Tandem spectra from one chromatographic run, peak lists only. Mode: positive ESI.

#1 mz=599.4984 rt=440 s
273.2135 [13]
375.1890 [8]
470.2328 [100]
475.4882 [14]
517.4150 [6]
518.5562 [5]
526.2974 [41]
567.5618 [5]
581.4324 [18]
582.5100 [6]
591.1373 [5]

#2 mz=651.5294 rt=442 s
163.1115 [18]
184.0729 [15]
219.1743 [100]
539.1964 [12]
595.2587 [37]

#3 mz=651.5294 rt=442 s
219.0881 [36]
568.9893 [4]
591.3287 [7]
593.4866 [5]
595.2223 [100]
619.3801 [6]
633.4723 [9]

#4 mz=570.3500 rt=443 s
104.1068 [61]
184.0732 [100]
510.2666 [22]
511.2698 [14]
552.3455 [9]
570.3549 [15]

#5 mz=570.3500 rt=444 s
184.0834 [18]
510.3122 [12]
511.3343 [11]
551.7666 [5]
552.4143 [100]
553.4451 [11]

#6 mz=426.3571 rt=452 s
157.0498 [6]
167.1405 [4]
227.1208 [6]
241.1742 [9]
247.2533 [16]
255.1995 [15]
265.2486 [32]
269.2014 [20]
283.1983 [23]
297.2444 [22]
311.2303 [19]
325.2642 [7]
367.3018 [90]
426.3532 [100]

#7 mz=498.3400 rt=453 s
104.1068 [41]
105.1101 [13]
184.0733 [100]
185.0769 [38]
186.0777 [23]
480.3354 [9]
498.3459 [22]

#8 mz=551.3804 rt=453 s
146.9818 [100]
346.3334 [54]
368.3149 [5]
492.3073 [90]
551.3817 [18]

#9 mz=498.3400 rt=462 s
104.1068 [46]
105.1101 [16]
184.0732 [100]
185.0769 [43]
186.0777 [32]
480.3361 [12]
498.3457 [31]

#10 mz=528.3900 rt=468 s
104.1067 [39]
184.0730 [100]
212.2045 [4]
236.1746 [4]
322.0255 [4]
326.3681 [4]
333.2655 [6]
334.3824 [4]
399.8103 [4]
510.3756 [6]
528.3958 [32]

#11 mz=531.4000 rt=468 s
104.1068 [52]
105.1101 [16]
184.0732 [100]
185.0770 [37]
186.0777 [27]
513.3941 [21]
531.4040 [82]

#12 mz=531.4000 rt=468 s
184.0327 [24]
185.0392 [9]
186.0352 [5]
512.4121 [35]
513.3968 [100]

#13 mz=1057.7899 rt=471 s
511.3751 [16]
529.3670 [100]
543.4031 [7]
632.5225 [32]

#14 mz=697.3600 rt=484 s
637.3568 [100]
638.4625 [34]
639.3974 [4]
659.4156 [5]

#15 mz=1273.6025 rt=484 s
337.0258 [5]
393.0830 [8]
525.1797 [36]
581.2415 [100]
637.3058 [24]
942.4280 [4]

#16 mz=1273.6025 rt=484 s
525.1187 [13]
581.1578 [40]
637.2142 [100]

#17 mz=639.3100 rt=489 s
393.0862 [5]
394.0895 [7]
395.0915 [7]
526.1831 [13]
527.1862 [32]
582.2460 [21]
583.2489 [100]
639.3114 [16]

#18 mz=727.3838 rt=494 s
305.1331 [5]
335.6772 [4]
369.1830 [26]
440.2213 [5]
525.1723 [6]
557.2100 [15]
613.2684 [82]
657.7141 [4]
669.3315 [100]

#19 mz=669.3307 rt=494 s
181.0262 [17]
245.0937 [8]
283.1096 [12]
313.1203 [30]
369.1826 [100]
557.2067 [56]
613.2695 [98]
669.3319 [46]

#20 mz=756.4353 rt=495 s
313.1203 [9]
369.1824 [50]
557.2066 [29]
613.2693 [95]
669.3318 [100]

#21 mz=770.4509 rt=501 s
639.7371 [4]
667.1825 [6]
669.3730 [100]
688.4368 [4]
710.4803 [6]
711.2850 [6]
712.4962 [7]
726.4788 [6]
752.6230 [8]
753.6351 [5]

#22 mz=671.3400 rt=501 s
181.0262 [16]
182.0292 [4]
245.0935 [5]
283.1094 [6]
284.1127 [6]
313.1201 [15]
314.1232 [17]
315.1262 [8]
369.1824 [34]
370.1862 [58]
371.1887 [44]
557.2036 [6]
558.2097 [26]
559.2126 [45]
614.2722 [32]
615.2754 [100]
671.3318 [46]

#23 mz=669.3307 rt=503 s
181.0262 [16]
245.0938 [8]
283.1096 [12]
313.1203 [29]
369.1825 [100]
557.2065 [52]
613.2694 [97]
669.3322 [44]

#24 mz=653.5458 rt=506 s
134.8266 [20]
137.0273 [24]
184.0734 [100]
206.8330 [21]
229.8026 [24]
285.2783 [25]
304.8580 [22]
375.1874 [28]
443.8894 [26]
511.2760 [33]
546.9863 [25]
548.4023 [23]
555.2393 [27]
603.4479 [32]
635.3940 [37]

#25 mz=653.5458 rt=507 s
355.1170 [12]
371.1886 [9]
373.0947 [43]
375.2063 [13]
493.3217 [8]
511.2769 [22]
523.0999 [10]
529.3892 [8]
533.2878 [21]
569.2641 [10]
571.1857 [17]
572.2263 [15]
577.2766 [17]
593.2061 [11]
594.8318 [26]
595.4667 [33]
597.4050 [13]
609.5335 [19]
617.4817 [8]
621.3884 [45]
635.4182 [100]
636.3960 [40]

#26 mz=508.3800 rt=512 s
104.0572 [100]
184.0985 [10]
431.2260 [6]
449.2365 [8]
463.3534 [5]
489.3790 [9]
490.4511 [23]

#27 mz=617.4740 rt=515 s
335.1827 [4]
337.1917 [83]
339.1850 [100]
599.4522 [12]

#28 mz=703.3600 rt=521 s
189.0314 [24]
190.0346 [9]
241.0624 [30]
242.0659 [17]
243.0680 [8]
245.0936 [48]
246.0972 [31]
247.0990 [14]
401.2085 [60]
402.2122 [100]
403.2147 [88]
703.3582 [5]

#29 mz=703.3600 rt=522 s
245.0732 [4]
401.2281 [64]
402.2023 [100]
403.1986 [79]
646.3363 [4]
647.3456 [10]

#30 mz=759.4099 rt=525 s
184.0727 [6]
189.0293 [4]
241.0625 [10]
245.0935 [18]
401.2088 [100]
701.3564 [13]

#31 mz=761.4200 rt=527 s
641.4360 [11]
679.3788 [12]
702.4697 [20]
703.3570 [100]

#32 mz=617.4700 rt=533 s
319.2242 [1]
335.2199 [1]
337.2352 [12]
339.2506 [16]
599.4337 [1]
617.4750 [100]

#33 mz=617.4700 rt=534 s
319.2550 [5]
335.2347 [5]
337.2716 [100]
338.2271 [6]
339.2740 [99]
599.5707 [15]

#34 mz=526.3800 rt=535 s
104.1068 [7]
184.0733 [100]
185.0770 [37]
186.0778 [27]
508.3664 [5]

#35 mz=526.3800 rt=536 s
184.0005 [47]
185.0180 [23]
186.0341 [17]
490.4139 [9]
508.3552 [100]
509.4030 [10]
526.3762 [16]

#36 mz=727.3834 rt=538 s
429.3757 [11]
443.2332 [8]
629.1424 [8]
640.4667 [5]
668.5493 [15]
669.3900 [100]

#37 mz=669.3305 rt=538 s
181.0261 [17]
245.0937 [9]
283.1096 [13]
313.1202 [31]
369.1825 [100]
501.1429 [4]
557.2066 [54]
613.2695 [91]
669.3318 [37]

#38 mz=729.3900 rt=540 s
473.2205 [10]
565.2138 [15]
573.5102 [10]
592.6729 [9]
614.3878 [11]
615.0345 [9]
623.5914 [10]
631.6121 [8]
637.4958 [22]
638.3961 [13]
644.5288 [90]
647.4741 [21]
668.3975 [8]
669.4173 [15]
670.4258 [100]
671.5291 [74]
683.4831 [12]
685.6934 [8]
699.3106 [15]
710.6713 [10]
711.7468 [14]
712.5706 [9]

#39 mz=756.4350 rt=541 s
181.0263 [4]
283.1094 [7]
313.1200 [18]
369.1826 [53]
557.2067 [41]
613.2696 [100]
669.3325 [67]

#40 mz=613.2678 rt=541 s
181.0261 [7]
189.0311 [4]
227.0468 [6]
245.0937 [8]
283.1095 [12]
313.1201 [100]
369.1825 [30]
501.1440 [8]
557.2063 [79]
613.2689 [35]

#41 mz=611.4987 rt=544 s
355.2076 [24]
356.0803 [28]
359.1888 [16]
473.3635 [17]
491.4171 [16]
506.5826 [21]
511.3777 [19]
526.2162 [99]
529.2873 [23]
549.3232 [16]
551.0731 [31]
552.5987 [13]
553.4747 [48]
554.4246 [14]
555.3682 [44]
567.5898 [14]
575.5341 [26]
576.6020 [14]
579.5692 [50]
592.4210 [12]
593.4682 [100]
594.5555 [29]

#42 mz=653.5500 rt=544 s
220.9973 [4]
287.7465 [4]
310.2815 [5]
371.1725 [9]
373.1884 [100]
391.2002 [11]
430.3803 [5]
529.3878 [29]
595.8036 [4]
629.3131 [4]

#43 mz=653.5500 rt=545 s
373.1926 [100]
391.1155 [9]
512.2573 [5]
515.3640 [7]
529.4556 [29]
530.4269 [4]
568.2001 [7]
569.3360 [10]
570.9954 [4]
593.5077 [10]
594.4230 [6]
595.3870 [23]
609.4991 [7]
617.4559 [5]
621.5615 [7]
635.4585 [20]
636.4819 [6]
651.4618 [5]

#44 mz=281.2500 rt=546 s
97.1279 [7]
125.0757 [6]
139.0836 [5]
151.1405 [5]
155.1023 [12]
165.0837 [6]
169.1035 [5]
179.1910 [9]
183.1315 [6]
193.2235 [6]
197.1272 [7]
207.1517 [8]
211.1938 [5]
221.2230 [6]
245.1689 [36]
263.2081 [100]

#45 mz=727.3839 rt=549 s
299.2745 [8]
371.3644 [15]
525.3901 [13]
526.4135 [11]
536.4310 [11]
546.4091 [37]
547.5573 [15]
596.6271 [7]
599.4105 [7]
624.3545 [60]
632.3878 [7]
642.4087 [10]
654.3759 [14]
656.1426 [9]
667.3572 [24]
668.5816 [61]
669.5253 [100]
671.6182 [6]
700.5760 [6]
708.6409 [15]
709.5754 [33]
710.5490 [6]

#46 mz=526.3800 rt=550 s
104.1068 [44]
105.1101 [15]
184.0733 [100]
185.0770 [39]
186.0777 [28]
508.3665 [13]
526.3774 [30]

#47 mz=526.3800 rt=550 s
184.0998 [22]
185.1063 [9]
186.0949 [5]
506.4655 [4]
507.4313 [29]
508.4229 [100]

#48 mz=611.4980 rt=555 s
329.2927 [25]
349.9332 [27]
355.3760 [16]
356.2024 [40]
439.3801 [9]
483.5610 [11]
514.6957 [9]
524.4825 [43]
525.4302 [16]
552.5684 [12]
553.4189 [25]
555.5773 [25]
562.4623 [9]
565.7927 [17]
575.1061 [12]
579.6175 [100]
581.6187 [17]
582.6245 [19]
589.4662 [33]
593.6055 [82]
594.6600 [19]
602.4605 [14]

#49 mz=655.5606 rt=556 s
104.1067 [50]
133.1778 [5]
142.0361 [5]
151.9239 [5]
180.1732 [5]
184.0734 [68]
375.1815 [21]
472.9105 [5]
476.6710 [6]
492.5858 [6]
506.3678 [7]
524.3707 [100]

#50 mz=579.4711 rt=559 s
185.0457 [6]
377.3150 [23]
391.3894 [5]
435.2026 [5]
542.4251 [6]
543.4241 [12]
560.5439 [22]
561.4461 [100]

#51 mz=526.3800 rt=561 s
104.1068 [48]
105.1102 [16]
184.0733 [100]
185.0770 [35]
186.0778 [27]
508.3673 [16]
526.3776 [33]

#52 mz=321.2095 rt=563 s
112.0897 [7]
152.1427 [17]
163.1117 [4]
169.0652 [10]
173.0788 [7]
177.2228 [17]
181.1634 [6]
181.9365 [8]
205.9287 [6]
209.2566 [22]
221.1353 [9]
221.8793 [4]
225.2144 [5]
229.1512 [10]
241.2743 [7]
247.1904 [4]
262.2044 [8]
265.2487 [19]
285.2122 [18]
303.2162 [100]
304.3651 [29]

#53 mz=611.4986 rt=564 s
355.1164 [8]
356.2410 [8]
418.4827 [38]
511.4280 [9]
526.3408 [100]
551.4286 [7]
553.5093 [9]
558.4849 [27]
579.5038 [11]
592.7863 [4]
593.5685 [20]
594.3901 [15]
611.5038 [37]

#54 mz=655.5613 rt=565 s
373.0472 [36]
375.2092 [63]
376.3375 [12]
383.0814 [9]
444.3597 [9]
491.3086 [27]
528.7363 [9]
531.4266 [25]
543.4510 [12]
561.6025 [11]
570.2712 [14]
571.4096 [9]
573.4998 [23]
574.4094 [13]
579.5248 [10]
583.4833 [10]
594.2872 [9]
595.3403 [46]
597.5375 [100]
599.1715 [20]
637.4482 [32]
638.5021 [44]

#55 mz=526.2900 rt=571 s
167.9798 [23]
184.0733 [9]
465.2353 [100]
482.3775 [6]
483.2462 [4]
526.2882 [72]

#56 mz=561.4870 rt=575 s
279.2201 [7]
293.2967 [7]
307.2651 [7]
321.2818 [6]
391.3480 [7]
405.3941 [13]
417.3766 [8]
419.4963 [14]
431.4027 [10]
433.3677 [6]
435.3830 [7]
445.4379 [6]
449.3187 [15]
463.4237 [13]
477.2861 [9]
479.3497 [4]
507.5450 [5]
525.4848 [39]
526.5438 [5]
542.5145 [7]
543.4910 [100]
544.4890 [12]

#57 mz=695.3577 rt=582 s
184.0661 [11]
211.2316 [15]
306.8419 [19]
307.7123 [8]
324.8623 [8]
357.1262 [7]
387.1651 [21]
397.4451 [10]
453.3466 [13]
457.4671 [10]
516.4225 [9]
554.9006 [7]
573.6722 [6]
575.5598 [12]
613.4384 [44]
620.8361 [6]
635.3834 [54]
637.3944 [100]
649.6074 [6]
659.5849 [10]
677.4745 [36]
687.0215 [17]

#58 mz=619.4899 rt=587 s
337.2265 [6]
339.2162 [100]
340.2881 [7]
341.1583 [5]
601.4830 [11]

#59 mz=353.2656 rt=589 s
97.0971 [35]
123.0296 [19]
149.1855 [30]
151.1103 [29]
193.2069 [32]
209.2234 [43]
230.1823 [27]
233.2834 [30]
241.1665 [21]
245.2517 [35]
247.3023 [22]
251.8616 [27]
253.1993 [23]
261.2380 [21]
266.2764 [57]
266.9576 [27]
271.0308 [50]
275.3082 [25]
279.2991 [100]
294.3032 [43]
295.0818 [48]
337.7230 [21]

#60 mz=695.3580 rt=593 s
308.9511 [7]
417.3057 [8]
433.8193 [7]
575.5224 [23]
595.3187 [8]
610.2268 [21]
611.2197 [25]
613.2258 [38]
613.9955 [10]
621.3842 [9]
623.5247 [8]
635.4251 [38]
636.5710 [19]
637.4594 [100]
638.2620 [12]
639.0209 [9]
651.0621 [15]
663.4337 [8]
665.4372 [7]
676.6815 [11]
677.4482 [42]
686.8561 [13]

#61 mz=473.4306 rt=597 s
95.0856 [6]
104.9924 [48]
107.1043 [6]
107.1302 [4]
127.9310 [5]
128.9536 [18]
152.0793 [5]
178.0959 [4]
199.1887 [5]
219.1746 [33]
312.0376 [5]
315.2271 [100]
316.2312 [14]
318.6824 [5]
318.9506 [4]
357.1455 [9]
361.1585 [22]
363.8159 [5]
417.2178 [31]
473.4368 [10]

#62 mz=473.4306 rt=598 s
131.0092 [5]
149.0717 [5]
163.0941 [13]
173.1102 [38]
181.1644 [7]
191.0760 [7]
198.1743 [15]
209.1143 [14]
219.1904 [8]
226.2332 [22]
228.1674 [32]
244.1099 [100]
271.3124 [5]
286.2351 [21]
314.3002 [6]
315.2721 [31]
316.2515 [5]
340.2977 [6]
391.1947 [7]
417.2100 [58]
455.3806 [15]
456.3091 [5]

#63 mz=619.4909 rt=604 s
339.2638 [100]
340.3590 [9]
341.2514 [6]
601.3787 [20]
602.4846 [5]

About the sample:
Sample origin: Homo sapiens
Acquired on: LTQ Velos ETD
This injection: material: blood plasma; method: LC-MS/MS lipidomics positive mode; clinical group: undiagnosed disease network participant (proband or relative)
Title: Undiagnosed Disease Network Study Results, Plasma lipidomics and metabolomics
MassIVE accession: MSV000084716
